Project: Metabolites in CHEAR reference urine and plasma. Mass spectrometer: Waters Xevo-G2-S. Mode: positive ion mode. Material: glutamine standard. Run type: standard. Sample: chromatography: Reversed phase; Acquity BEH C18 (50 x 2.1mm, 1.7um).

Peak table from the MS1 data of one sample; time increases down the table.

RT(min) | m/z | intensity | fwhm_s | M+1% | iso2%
7.92 | 480.384 | 4.7e2 | 7 | - | -
7.92 | 359.224 | 4.3e2 | 10 | - | -
7.92 | 469.921 | 4.2e2 | 17 | - | -
7.92 | 364.345 | 3.5e2 | 5 | - | -
7.94 | 406.317 | 7.7e2 | 6 | - | -
7.94 | 312.006 | 7.6e2 | 7 | - | -
7.94 | 171.152 | 7.5e2 | 7 | - | -
7.94 | 473.314 | 6.1e2 | 4 | - | -
7.94 | 559.511 | 5.8e2 | 13 | - | -
7.94 | 339.269 | 5.5e2 | 7 | - | -
7.94 | 538.530 | 5.0e2 | 10 | - | -
7.94 | 537.557 | 4.7e2 | 12 | - | -
7.94 | 495.265 | 4.5e2 | 5 | - | -
7.94 | 502.328 | 3.8e2 | 8 | - | -
7.95 | 254.064 | 7.3e2 | 6 | - | -
7.95 | 274.277 | 5.6e2 | 4 | - | -
7.95 | 375.269 | 5.3e2 | 6 | - | -
7.95 | 429.383 | 5.1e2 | 7 | - | -
7.95 | 154.065 | 4.6e2 | 8 | - | -
7.95 | 312.017 | 4.4e2 | 8 | - | -
7.97 | 524.417 | 8.9e2 | 4 | - | -
7.97 | 664.474 | 8.8e2 | 10 | - | -
7.97 | 559.380 | 7.7e2 | 4 | - | -
7.97 | 351.269 | 6.8e2 | 10 | - | -
7.97 | 450.375 | 6.6e2 | 8 | - | -
7.97 | 265.970 | 6.2e2 | 8 | - | -
7.97 | 92.037 | 6.0e2 | 21 | - | -
7.97 | 384.350 | 5.5e2 | 8 | - | -
7.97 | 496.422 | 5.4e2 | 9 | - | -
7.97 | 584.437 | 4.8e2 | 7 | - | -
7.97 | 149.091 | 4.5e2 | 7 | - | -
7.97 | 498.895 | 3.8e2 | 6 | - | -
7.97 | 638.654 | 3.7e2 | 10 | - | -
7.97 | 113.110 | 3.6e2 | 8 | - | -
7.97 | 436.096 | 3.3e2 | 7 | - | -
7.99 | 360.180 | 8.9e2 | 10 | - | -
7.99 | 123.964 | 8.2e2 | 21 | - | -
7.99 | 216.925 | 7.2e2 | 9 | - | -
7.99 | 369.278 | 6.8e2 | 7 | - | -
7.99 | 252.199 | 6.5e2 | 5 | - | -
7.99 | 494.404 | 5.6e2 | 6 | - | -
7.99 | 420.887 | 5.3e2 | 10 | - | -
8.01 | 583.597 | 4.8e2 | 6 | - | -
8.39 | 556.287 | 1.1e2 | 6 | - | -
